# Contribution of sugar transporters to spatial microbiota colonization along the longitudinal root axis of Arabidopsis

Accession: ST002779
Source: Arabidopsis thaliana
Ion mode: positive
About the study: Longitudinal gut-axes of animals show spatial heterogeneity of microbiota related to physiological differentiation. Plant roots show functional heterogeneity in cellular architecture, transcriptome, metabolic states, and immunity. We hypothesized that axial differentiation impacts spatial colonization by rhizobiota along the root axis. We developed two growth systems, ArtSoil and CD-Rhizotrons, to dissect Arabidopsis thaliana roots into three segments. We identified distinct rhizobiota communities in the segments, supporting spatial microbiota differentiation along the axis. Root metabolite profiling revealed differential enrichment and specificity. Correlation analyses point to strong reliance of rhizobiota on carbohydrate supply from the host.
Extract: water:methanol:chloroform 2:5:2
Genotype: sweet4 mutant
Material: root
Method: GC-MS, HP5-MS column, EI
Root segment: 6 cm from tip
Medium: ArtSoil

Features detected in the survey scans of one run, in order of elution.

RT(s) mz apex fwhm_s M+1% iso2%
760 203.1 4.1e3 2 - -
760 172.0 3.5e3 2 - -
760 101.0 3.3e3 2 - -
760 174.0 2.7e3 2 - -
760 244.0 2.6e3 2 - -
760 316.0 2.5e3 1 35 14
760 335.1 2.2e3 2 - -
760 119.0 1.9e3 3 - -
760 213.1 7.8e3 2 - -
760 333.1 5.8e3 2 36 -
760 243.1 5.7e3 2 - -
760 348.1 5.0e3 2 35 16
760 204.0 4.8e3 2 - -
760 128.0 4.0e3 2 - -
760 214.1 3.6e3 1 - -
760 191.0 2.8e3 4 - -
760 160.0 2.5e3 2 - -
760 363.1 2.0e3 2 - -
761 305.1 4.4e3 2 31 -
761 221.1 2.7e3 6 - -
761 84.0 2.5e3 2 - -
761 103.0 1.1e4 3 - -
761 271.0 6.2e3 2 26 22
761 408.2 3.1e3 2 43 21
761 246.1 3.1e3 2 - -
761 336.1 2.6e3 2 - -
761 104.0 1.9e3 3 - -
761 307.1 6.2e3 2 29 14
764 197.1 2.8e3 2 - -
764 212.1 1.8e3 2 - -
765 174.1 4.5e3 2 - -
767 231.0 2.1e3 1 - -
767 155.0 2.2e3 3 - -
768 197.1 3.4e3 2 20 -
768 212.1 2.0e3 2 - -
769 160.0 3.7e3 2 - -
769 277.1 4.4e3 2 31 29
769 233.1 2.6e3 2 - -
770 189.0 7.5e3 2 - -
770 205.1 5.2e3 2 - -
770 191.0 2.9e3 3 - -
770 187.1 2.3e3 2 - -
770 89.0 2.2e3 4 - -
770 190.1 1.9e3 2 - -
770 169.0 2.8e3 2 - -
770 303.0 1.9e3 2 - -
770 204.0 4.7e3 3 - -
771 116.0 6.4e3 2 - -
772 84.0 8.2e3 2 - -
772 83.1 7.5e3 2 - -
772 157.0 7.4e3 2 - -
772 74.0 6.9e3 2 - -
772 90.1 5.4e3 2 - -
772 229.1 5.3e3 2 - -
772 275.1 3.6e3 2 28 -
772 230.0 3.1e3 2 - -
772 172.1 2.2e3 2 - -
772 142.0 2.2e3 2 - -
772 140.0 2.0e3 2 - -
772 158.0 5.8e3 2 - -
772 243.1 4.6e3 2 - -
772 139.0 2.9e3 1 - -
772 257.1 2.2e3 2 - -
772 258.1 1.9e3 2 - -
773 220.0 2.3e3 2 - -
774 224.0 3.0e3 2 - -
774 181.1 3.0e3 2 - -
774 255.0 2.8e3 2 30 -
774 166.0 4.8e3 2 - -
774 128.0 3.5e3 3 - -
774 199.1 9.6e3 2 21 -
775 203.0 1.9e3 2 - -
775 129.0 1.2e4 2 - -
775 221.1 8.2e3 2 - -
775 306.1 4.9e3 2 - -
775 145.0 4.2e3 2 - -
775 288.1 4.1e3 2 22 16
775 165.1 3.5e3 2 - -
775 307.1 2.3e3 2 - -
775 261.1 3.2e3 2 - -
775 205.0 2.4e3 2 - -
775 219.1 2.2e3 2 - -
775 171.0 2.1e3 2 - -
775 275.1 7.9e3 2 25 -
777 200.0 2.0e3 2 - -
777 111.1 2.5e3 2 - -
778 82.0 2.7e3 2 - -
778 81.0 2.5e3 2 - -
778 190.0 2.1e3 2 - -
778 67.0 2.1e3 4 - -
778 160.1 1.2e4 2 - -
778 231.1 5.3e3 2 - -
778 84.1 5.0e3 2 - -
778 123.1 4.6e3 2 - -
778 156.1 4.0e3 2 - -
778 161.0 3.2e3 2 - -
778 96.1 2.7e3 3 - -
778 109.0 2.5e3 2 - -
778 138.1 2.4e3 2 - -
778 105.0 2.4e3 3 - -
778 95.0 2.4e3 2 - -
778 81.1 2.3e3 3 - -
778 151.0 2.0e3 2 - -
778 102.0 1.9e3 3 - -
778 277.1 9.8e3 2 30 -
778 189.0 8.2e3 2 - -
778 321.1 6.9e3 2 28 19
778 99.1 4.7e3 2 - -
778 83.1 4.1e3 2 - -
778 137.1 3.9e3 2 - -
778 98.1 3.7e3 2 - -
778 179.1 3.2e3 2 - -
778 180.2 3.2e3 2 - -
778 143.0 2.2e3 2 - -
778 124.1 2.1e3 2 - -
778 394.1 2.1e3 2 29 18
778 125.1 2.1e3 2 - -
778 305.1 2.3e3 2 - -
778 230.0 2.2e3 3 - -
778 293.1 1.9e3 3 - -
778 204.0 3.3e3 3 - -
779 232.0 2.8e3 3 - -
779 245.1 4.4e3 2 - -
779 257.1 2.1e3 2 - -
779 309.1 6.4e3 2 29 13
779 345.1 5.1e3 2 - -
779 255.0 4.4e3 1 - -
779 145.0 2.7e3 2 - -
779 346.1 2.0e3 1 - -
780 307.1 4.2e3 2 35 -
781 319.1 4.1e3 3 - -
781 113.1 1.7e4 2 - -
781 114.1 1.4e4 2 - -
781 86.0 6.9e3 2 - -
781 84.0 5.3e3 2 - -
781 98.0 4.6e3 2 - -
781 70.0 3.9e3 2 - -
781 224.0 3.4e3 2 23 14
781 236.0 3.1e3 1 23 15
781 112.0 2.4e3 2 - -
781 267.1 5.7e3 2 16 13
781 72.1 5.4e3 3 - -
781 272.1 4.8e3 2 - -
781 139.0 4.1e3 2 - -
781 252.0 2.7e3 2 24 14
781 82.0 1.8e3 2 - -
782 99.0 2.1e3 3 - -
782 101.1 6.5e3 2 - -
782 81.0 4.0e3 2 - -
782 273.0 3.3e3 2 31 23
782 103.0 1.5e4 2 12 -
782 133.0 1.2e4 2 - -
782 243.1 9.9e3 2 - -
782 117.0 9.5e3 2 - -
782 143.0 8.7e3 2 18 28
782 171.0 5.1e3 2 22 27
782 190.0 5.0e3 2 - -
782 155.0 4.8e3 2 - -
782 317.1 4.7e3 1 28 -
782 142.1 4.7e3 2 - -
782 245.1 3.7e3 1 28 27
782 115.0 3.4e3 3 - -
782 157.0 3.1e3 3 - -
782 85.0 3.1e3 3 - -
782 244.1 3.0e3 2 - -
782 332.1 3.0e3 1 - -
782 177.0 2.6e3 1 - -
782 203.1 2.4e3 2 - -
782 261.1 2.2e3 2 - -
782 169.0 2.2e3 2 - -
782 183.0 2.2e3 2 - -
782 175.0 2.0e3 2 - -
782 215.1 1.9e3 2 - -
782 119.0 1.9e3 2 - -
782 199.0 1.9e3 2 - -
782 161.0 7.3e3 2 13 30
782 116.0 4.6e3 2 - -
782 159.0 2.4e3 2 - -
782 231.1 2.3e3 2 - -
783 260.1 5.4e3 2 - -
784 242.2 7.8e3 2 - -
785 221.1 1.3e4 2 24 15
785 207.0 6.9e3 2 20 14
785 295.1 5.4e3 2 32 17
785 281.0 3.9e3 2 30 23
785 341.0 2.3e3 2 - -
785 319.1 3.1e3 1 - -
785 369.1 2.6e3 2 33 -
785 218.0 2.3e3 2 - -
786 217.1 6.7e3 2 - -
786 191.0 3.9e3 2 - -
786 173.0 2.1e3 2 - -
788 212.1 3.0e3 6 - -
788 197.1 6.1e3 2 - -
788 146.0 2.2e3 1 - -
791 416.2 3.1e3 1 39 -
792 430.2 2.0e3 2 - -
792 160.0 1.9e3 2 - -
794 299.0 3.3e3 2 23 -
795 157.1 1.7e4 2 - -
